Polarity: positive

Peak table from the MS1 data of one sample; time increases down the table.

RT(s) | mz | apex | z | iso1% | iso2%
223 | 171.995 | 9.1e0 | - | - | -
224 | 182.982 | 1.7e1 | - | - | -
224 | 100.510 | 1.0e1 | - | - | -
224 | 438.197 | 9.1e0 | - | - | -
224 | 114.075 | 7.1e0 | - | - | -
225 | 186.965 | 1.9e1 | - | - | -
226 | 102.014 | 1.0e1 | - | - | -
227 | 634.575 | 2.0e1 | - | - | -
227 | 102.093 | 2.0e1 | - | - | -
227 | 743.199 | 1.8e1 | - | - | -
227 | 115.967 | 1.1e1 | - | - | -
227 | 201.010 | 1.0e1 | - | - | -
227 | 607.107 | 1.3e1 | - | - | -
228 | 406.162 | 3.6e1 | - | - | -
228 | 600.125 | 2.3e1 | - | - | -
228 | 636.081 | 1.8e1 | - | - | -
228 | 925.638 | 1.3e1 | - | - | -
228 | 599.116 | 1.1e1 | - | - | -
229 | 339.057 | 1.0e1 | - | - | -
230 | 110.015 | 1.1e1 | - | - | -
230 | 155.004 | 2.7e1 | - | - | -
231 | 406.170 | 4.0e1 | - | - | -
231 | 186.956 | 1.9e1 | - | - | -
231 | 318.541 | 8.1e0 | - | - | -
232 | 579.145 | 2.6e1 | - | - | -
232 | 637.088 | 1.2e1 | - | - | -
232 | 100.507 | 8.1e0 | - | - | -
232 | 676.112 | 7.1e0 | - | - | -
233 | 130.971 | 2.7e1 | - | - | -
233 | 158.009 | 1.3e1 | - | - | -
233 | 185.995 | 1.0e1 | - | - | -
233 | 595.166 | 7.1e0 | - | - | -
234 | 169.051 | 1.0e1 | - | - | -
235 | 616.310 | 1.3e1 | - | - | -
235 | 1222.325 | 2.5e1 | - | - | -
235 | 706.085 | 7.1e0 | - | - | -
236 | 615.338 | 2.0e1 | - | - | -
236 | 625.131 | 1.3e1 | - | - | -
237 | 128.954 | 2.9e1 | - | - | -
237 | 145.941 | 8.1e0 | - | - | -
238 | 728.215 | 3.1e1 | - | - | -
238 | 156.968 | 7.1e0 | - | - | -
238 | 422.166 | 3.4e1 | - | - | -
238 | 110.020 | 1.0e1 | - | - | -
238 | 117.935 | 6.1e0 | - | - | -
239 | 100.509 | 9.0e0 | - | - | -
239 | 139.978 | 8.1e0 | - | - | -
240 | 158.003 | 1.9e1 | - | - | -
240 | 186.960 | 2.5e1 | - | - | -
241 | 130.972 | 3.0e1 | - | - | -
241 | 182.994 | 1.1e1 | - | - | -
242 | 263.148 | 1.0e1 | - | - | -
242 | 176.971 | 5.1e0 | - | - | -
242 | 416.259 | 6.1e0 | - | - | -
242 | 169.980 | 6.1e0 | - | - | -
242 | 156.973 | 6.1e0 | - | - | -
243 | 591.618 | 4.1e1 | - | - | -
243 | 592.620 | 3.0e1 | - | - | -
243 | 618.570 | 1.7e1 | - | - | -
244 | 114.974 | 8.1e0 | - | - | -
245 | 493.091 | 7.1e0 | - | - | -
245 | 1069.131 | 2.3e1 | - | - | -
247 | 102.090 | 1.7e1 | - | - | -
247 | 151.042 | 4.4e1 | - | - | -
247 | 100.510 | 9.1e0 | - | - | -
247 | 613.145 | 7.7e0 | - | - | -
248 | 128.954 | 3.0e1 | - | - | -
249 | 177.055 | 5.1e0 | - | - | -
249 | 114.080 | 5.1e0 | - | - | -
250 | 155.006 | 2.5e1 | - | - | -
250 | 102.094 | 1.6e1 | - | - | -
250 | 331.046 | 1.2e1 | - | - | -
250 | 587.138 | 4.1e1 | - | - | -
250 | 142.964 | 1.2e1 | - | - | -
251 | 169.976 | 5.1e0 | - | - | -
251 | 102.013 | 7.7e0 | - | - | -
252 | 110.020 | 1.6e1 | - | - | -
252 | 186.957 | 2.3e1 | - | - | -
252 | 665.078 | 1.2e1 | - | - | -
252 | 185.984 | 7.1e0 | - | - | -
253 | 115.964 | 8.6e0 | - | - | -
254 | 459.291 | 8.1e0 | - | - | -
255 | 102.091 | 1.8e1 | - | - | -
255 | 130.014 | 6.1e0 | - | - | -
255 | 168.065 | 1.6e1 | - | - | -
256 | 237.190 | 2.8e1 | - | - | -
256 | 112.018 | 1.0e1 | - | - | -
257 | 449.098 | 1.6e1 | - | - | -
257 | 151.044 | 6.1e0 | - | - | -
257 | 617.151 | 4.5e1 | - | - | -
257 | 111.981 | 1.1e1 | - | - | -
258 | 325.047 | 2.0e1 | - | - | -
259 | 128.954 | 3.4e1 | - | - | -
259 | 577.163 | 1.7e1 | - | - | -
259 | 110.018 | 9.1e0 | - | - | -
260 | 186.957 | 2.2e1 | - | - | -
260 | 115.961 | 8.1e0 | - | - | -
260 | 149.954 | 6.1e0 | - | - | -
260 | 130.969 | 3.3e1 | - | - | -
261 | 111.020 | 3.3e1 | - | - | -
261 | 112.017 | 1.4e1 | - | - | -
262 | 156.969 | 6.1e0 | - | - | -
263 | 105.036 | 3.2e1 | - | - | -
263 | 155.001 | 2.4e1 | - | - | -
263 | 147.045 | 2.0e1 | - | - | -
263 | 516.050 | 6.1e0 | - | - | -
264 | 664.076 | 2.3e1 | - | - | -
264 | 114.976 | 1.1e1 | - | - | -
265 | 647.160 | 3.8e1 | - | - | -
265 | 340.056 | 2.1e1 | - | - | -
265 | 177.061 | 1.5e1 | - | - | -
265 | 609.288 | 9.1e0 | - | - | -
265 | 611.178 | 1.3e1 | - | - | -
265 | 802.197 | 1.2e1 | - | - | -
265 | 142.971 | 6.1e0 | - | - | -
266 | 128.954 | 3.1e1 | - | - | -
266 | 579.164 | 1.5e1 | - | - | -
266 | 577.155 | 1.5e1 | - | - | -
268 | 158.007 | 1.3e1 | - | - | -
269 | 158.001 | 1.9e1 | - | - | -
269 | 736.751 | 1.4e1 | 3 | 193 | -
270 | 130.967 | 2.5e1 | - | - | -
270 | 159.967 | 1.1e1 | - | - | -
270 | 201.016 | 1.9e1 | - | - | -
270 | 112.016 | 1.5e1 | - | - | -
270 | 737.415 | 1.0e1 | - | - | -
271 | 611.158 | 1.7e1 | - | - | -
271 | 682.133 | 4.3e1 | - | - | -
271 | 332.223 | 2.4e1 | - | - | -
272 | 596.171 | 3.2e1 | - | - | -
272 | 102.095 | 2.5e1 | - | - | -
272 | 717.167 | 6.1e0 | - | - | -
273 | 112.021 | 1.6e1 | - | - | -
273 | 201.010 | 1.6e1 | - | - | -
273 | 165.058 | 5.1e0 | - | - | -
274 | 155.005 | 3.0e1 | - | - | -
274 | 611.168 | 1.7e1 | - | - | -
276 | 787.197 | 2.1e1 | - | - | -
276 | 342.234 | 9.1e0 | - | - | -
276 | 100.513 | 9.1e0 | - | - | -
276 | 126.962 | 7.1e0 | - | - | -
276 | 115.967 | 1.3e1 | - | - | -
276 | 236.946 | 9.1e0 | - | - | -
277 | 171.992 | 6.1e0 | - | - | -
277 | 159.970 | 6.6e0 | - | - | -
278 | 114.076 | 9.7e0 | - | - | -
278 | 169.978 | 9.1e0 | - | - | -
278 | 130.018 | 8.1e0 | - | - | -
278 | 114.972 | 8.1e0 | - | - | -
278 | 171.150 | 6.1e0 | - | - | -
279 | 342.150 | 2.4e1 | - | - | -
279 | 233.082 | 2.1e1 | - | - | -
279 | 111.986 | 1.7e1 | - | - | -
280 | 110.018 | 1.7e1 | - | - | -
280 | 112.958 | 7.1e0 | - | - | -
281 | 185.988 | 1.5e1 | - | - | -
281 | 229.972 | 1.0e1 | - | - | -
282 | 115.964 | 8.5e0 | - | - | -
283 | 142.966 | 6.1e0 | - | - | -
283 | 241.891 | 6.1e0 | - | - | -
284 | 117.938 | 6.0e0 | - | - | -
284 | 128.955 | 3.3e1 | - | - | -
284 | 159.966 | 1.1e1 | - | - | -
285 | 155.003 | 3.2e1 | - | - | -
285 | 437.998 | 8.1e0 | - | - | -
285 | 128.952 | 3.2e1 | - | - | -
285 | 655.186 | 3.0e1 | - | - | -
287 | 111.020 | 3.9e1 | - | - | -
287 | 186.963 | 2.5e1 | - | - | -
287 | 158.003 | 2.2e1 | - | - | -
287 | 110.020 | 1.6e1 | - | - | -
288 | 596.172 | 1.3e1 | - | - | -
288 | 241.890 | 8.1e0 | - | - | -
288 | 102.093 | 2.5e1 | - | - | -
289 | 114.972 | 9.1e0 | - | - | -
289 | 102.014 | 9.5e0 | - | - | -
290 | 130.007 | 7.1e0 | - | - | -
290 | 158.008 | 1.5e1 | - | - | -
291 | 678.100 | 2.1e1 | - | - | -
291 | 815.218 | 1.5e1 | - | - | -
291 | 855.153 | 4.3e1 | 1 | 69 | -
291 | 195.068 | 2.5e1 | - | - | -
292 | 201.009 | 2.1e1 | - | - | -
292 | 813.174 | 1.9e1 | - | - | -
292 | 797.664 | 2.3e1 | - | - | -
292 | 111.985 | 1.2e1 | - | - | -
293 | 413.073 | 3.1e1 | - | - | -
293 | 1594.340 | 2.6e1 | - | - | -
293 | 1596.343 | 1.7e1 | - | - | -
294 | 110.019 | 1.6e1 | - | - | -
294 | 102.089 | 2.2e1 | - | - | -
295 | 111.018 | 3.6e1 | - | - | -
295 | 186.959 | 3.0e1 | - | - | -
295 | 115.963 | 1.3e1 | - | - | -
295 | 100.509 | 1.2e1 | - | - | -
296 | 117.961 | 7.1e0 | - | - | -
296 | 175.150 | 1.2e1 | - | - | -
296 | 143.963 | 1.1e1 | - | - | -
297 | 741.211 | 2.0e1 | - | - | -
297 | 111.520 | 7.1e0 | - | - | -
297 | 225.081 | 7.1e0 | - | - | -
297 | 155.002 | 2.8e1 | - | - | -
297 | 182.982 | 1.8e1 | - | - | -
298 | 802.229 | 1.5e1 | - | - | -
298 | 273.171 | 1.3e1 | - | - | -
298 | 347.075 | 1.1e1 | - | - | -
299 | 595.162 | 2.6e1 | - | - | -
299 | 185.986 | 1.4e1 | - | - | -
300 | 111.020 | 3.8e1 | - | - | -
300 | 128.954 | 3.4e1 | - | - | -
300 | 594.275 | 2.6e1 | - | - | -
300 | 115.968 | 1.2e1 | - | - | -
300 | 624.271 | 8.1e0 | - | - | -
301 | 578.164 | 1.0e1 | - | - | -
301 | 189.095 | 6.7e0 | - | - | -
302 | 102.092 | 2.8e1 | - | - | -
302 | 641.213 | 4.2e1 | - | - | -
302 | 169.987 | 8.1e0 | - | - | -
303 | 589.198 | 2.3e1 | - | - | -
303 | 158.003 | 1.6e1 | - | - | -
303 | 112.973 | 5.1e0 | - | - | -
305 | 128.957 | 3.3e1 | - | - | -
306 | 186.961 | 2.9e1 | - | - | -
307 | 595.173 | 2.1e1 | - | - | -
307 | 201.009 | 2.0e1 | - | - | -
307 | 102.015 | 1.2e1 | - | - | -
307 | 114.076 | 9.6e0 | - | - | -
307 | 112.962 | 9.1e0 | - | - | -
308 | 569.189 | 4.1e1 | - | - | -
308 | 182.982 | 2.0e1 | - | - | -
308 | 117.939 | 9.1e0 | - | - | -
308 | 155.003 | 3.3e1 | - | - | -
309 | 110.021 | 2.1e1 | - | - | -
309 | 158.011 | 1.8e1 | - | - | -
309 | 130.014 | 6.1e0 | - | - | -
310 | 100.507 | 1.0e1 | - | - | -
310 | 143.039 | 7.1e0 | - | - | -
311 | 111.019 | 4.1e1 | - | - | -
311 | 102.094 | 2.4e1 | - | - | -
312 | 158.007 | 1.8e1 | - | - | -
312 | 520.201 | 1.6e1 | - | - | -
313 | 185.991 | 1.7e1 | - | - | -
313 | 111.986 | 1.6e1 | - | - | -
313 | 130.011 | 8.3e0 | - | - | -
313 | 171.999 | 8.1e0 | - | - | -
314 | 331.087 | 1.8e1 | - | - | -
314 | 123.048 | 1.3e1 | - | - | -
314 | 159.971 | 7.8e0 | - | - | -
315 | 184.988 | 1.1e1 | - | - | -
315 | 743.246 | 1.0e1 | - | - | -
315 | 100.511 | 1.5e1 | - | - | -
315 | 550.239 | 7.1e0 | - | - | -
316 | 891.180 | 4.1e1 | - | - | -
316 | 155.006 | 3.3e1 | - | - | -
316 | 875.162 | 1.5e1 | - | - | -
316 | 862.216 | 1.4e1 | - | - | -
318 | 496.155 | 3.7e1 | - | - | -
319 | 469.045 | 1.4e1 | - | - | -
320 | 351.074 | 1.8e1 | - | - | -
320 | 102.015 | 1.2e1 | - | - | -
320 | 117.933 | 6.1e0 | - | - | -
321 | 182.987 | 2.0e1 | - | - | -
321 | 201.014 | 1.6e1 | - | - | -
321 | 111.985 | 1.5e1 | - | - | -
322 | 156.972 | 1.2e1 | - | - | -
323 | 114.971 | 1.0e1 | - | - | -
323 | 102.015 | 9.5e0 | - | - | -
324 | 835.270 | 2.0e1 | - | - | -
324 | 110.021 | 1.2e1 | - | - | -
324 | 115.967 | 1.8e1 | - | - | -
325 | 128.953 | 4.4e1 | - | - | -
325 | 149.025 | 7.1e0 | - | - | -
326 | 102.092 | 2.3e1 | - | - | -
326 | 171.990 | 9.2e0 | - | - | -
327 | 100.011 | 7.1e0 | - | - | -
328 | 186.957 | 3.5e1 | - | - | -
329 | 236.945 | 7.1e0 | - | - | -
330 | 112.017 | 2.5e1 | - | - | -
330 | 156.972 | 1.0e1 | - | - | -
330 | 145.929 | 8.7e0 | - | - | -
331 | 140.993 | 5.1e0 | - | - | -
332 | 754.242 | 3.8e1 | - | - | -
332 | 671.193 | 1.6e1 | - | - | -
332 | 158.013 | 1.5e1 | - | - | -
332 | 111.990 | 1.4e1 | - | - | -
332 | 771.236 | 1.3e1 | - | - | -
332 | 112.961 | 1.2e1 | - | - | -
332 | 139.964 | 1.0e1 | - | - | -
333 | 715.201 | 1.2e1 | - | - | -
333 | 185.993 | 1.0e1 | - | - | -
333 | 169.982 | 9.1e0 | - | - | -
334 | 154.998 | 3.2e1 | - | - | -
336 | 143.957 | 1.1e1 | - | - | -
336 | 130.019 | 1.0e1 | - | - | -
336 | 139.984 | 8.1e0 | - | - | -
336 | 102.092 | 2.5e1 | - | - | -
337 | 155.003 | 3.1e1 | - | - | -
338 | 130.969 | 4.5e1 | - | - | -
338 | 158.005 | 2.0e1 | - | - | -
338 | 128.954 | 3.9e1 | - | - | -
338 | 719.218 | 3.3e1 | - | - | -
339 | 142.965 | 1.0e1 | - | - | -
340 | 110.019 | 2.3e1 | - | - | -
342 | 111.982 | 1.9e1 | - | - | -
342 | 143.046 | 7.1e0 | - | - | -
342 | 201.012 | 2.0e1 | - | - | -
343 | 128.953 | 3.7e1 | - | - | -
343 | 773.260 | 9.1e0 | - | - | -
343 | 130.009 | 8.1e0 | - | - | -
343 | 182.980 | 2.4e1 | - | - | -
343 | 111.524 | 8.1e0 | - | - | -
343 | 156.969 | 5.9e0 | - | - | -
345 | 145.930 | 1.0e1 | - | - | -
345 | 769.196 | 7.1e0 | - | - | -
345 | 771.217 | 4.3e1 | - | - | -
346 | 213.149 | 2.1e1 | - | - | -
346 | 102.015 | 8.1e0 | - | - | -
347 | 330.075 | 2.0e1 | - | - | -
347 | 112.959 | 1.1e1 | - | - | -
348 | 331.086 | 2.0e1 | - | - | -
348 | 142.966 | 1.1e1 | - | - | -
348 | 171.995 | 7.1e0 | - | - | -
349 | 112.018 | 2.4e1 | - | - | -
349 | 158.001 | 1.9e1 | - | - | -
349 | 580.141 | 1.6e1 | - | - | -
349 | 186.962 | 3.2e1 | - | - | -
349 | 114.078 | 6.1e0 | - | - | -
349 | 177.054 | 5.1e0 | - | - | -
350 | 139.966 | 1.1e1 | - | - | -
350 | 114.975 | 8.1e0 | - | - | -
350 | 558.174 | 2.7e1 | - | - | -
350 | 110.018 | 1.7e1 | - | - | -
350 | 145.932 | 1.2e1 | - | - | -
351 | 155.002 | 4.3e1 | - | - | -
351 | 201.008 | 1.6e1 | - | - | -
351 | 210.028 | 1.5e1 | - | - | -
351 | 227.027 | 1.0e1 | - | - | -
354 | 831.243 | 2.0e1 | - | - | -
356 | 112.964 | 1.2e1 | - | - | -
356 | 241.891 | 7.2e0 | - | - | -
356 | 111.522 | 6.1e0 | - | - | -
356 | 323.138 | 7.1e0 | - | - | -
357 | 186.959 | 2.7e1 | - | - | -
357 | 158.007 | 1.8e1 | - | - | -
357 | 169.980 | 1.2e1 | - | - | -
358 | 201.015 | 2.3e1 | - | - | -
358 | 1123.327 | 1.0e1 | - | - | -
358 | 149.954 | 8.1e0 | - | - | -
360 | 100.511 | 1.5e1 | - | - | -
361 | 142.964 | 1.0e1 | - | - | -
361 | 114.073 | 8.1e0 | - | - | -
361 | 236.942 | 7.8e0 | - | - | -
362 | 201.009 | 2.4e1 | - | - | -
362 | 156.969 | 9.1e0 | - | - | -
362 | 143.041 | 6.1e0 | - | - | -
362 | 106.996 | 6.1e0 | - | - | -
363 | 303.894 | 6.1e0 | - | - | -
363 | 155.005 | 3.6e1 | - | - | -
363 | 641.176 | 6.1e0 | - | - | -
364 | 100.508 | 1.8e1 | - | - | -
364 | 115.964 | 1.6e1 | - | - | -
364 | 114.972 | 9.1e0 | - | - | -
364 | 660.206 | 3.2e1 | - | - | -
364 | 182.983 | 2.8e1 | - | - | -
365 | 112.959 | 1.5e1 | - | - | -
365 | 111.521 | 1.0e1 | - | - | -
366 | 142.958 | 9.2e0 | - | - | -
367 | 169.984 | 1.2e1 | - | - | -
367 | 102.029 | 7.1e0 | - | - | -
367 | 629.134 | 1.6e1 | - | - | -
367 | 111.980 | 1.4e1 | - | - | -
369 | 102.506 | 5.1e0 | - | - | -
369 | 100.014 | 7.1e0 | - | - | -
370 | 128.957 | 4.1e1 | - | - | -
370 | 182.985 | 2.3e1 | - | - | -
372 | 1464.020 | 7.1e0 | - | - | -
372 | 241.893 | 9.1e0 | - | - | -
373 | 143.961 | 1.2e1 | - | - | -
373 | 114.967 | 1.2e1 | - | - | -
374 | 141.001 | 7.1e0 | - | - | -
374 | 128.954 | 4.1e1 | - | - | -
374 | 142.964 | 1.4e1 | - | - | -
374 | 130.005 | 1.0e1 | - | - | -
375 | 112.517 | 8.1e0 | - | - | -
376 | 130.967 | 4.5e1 | - | - | -
377 | 689.200 | 3.7e1 | - | - | -
377 | 159.967 | 1.5e1 | - | - | -
378 | 201.012 | 2.9e1 | - | - | -
378 | 110.018 | 1.9e1 | - | - | -
378 | 179.149 | 1.7e1 | - | - | -
379 | 115.968 | 1.8e1 | - | - | -
379 | 114.972 | 1.0e1 | - | - | -
379 | 197.165 | 7.1e0 | - | - | -
380 | 139.976 | 1.6e1 | - | - | -
380 | 184.989 | 9.1e0 | - | - | -
381 | 669.179 | 3.2e1 | - | - | -
381 | 201.008 | 2.2e1 | - | - | -
382 | 442.265 | 2.5e1 | - | - | -
382 | 100.509 | 1.7e1 | - | - | -
382 | 258.883 | 6.1e0 | - | - | -
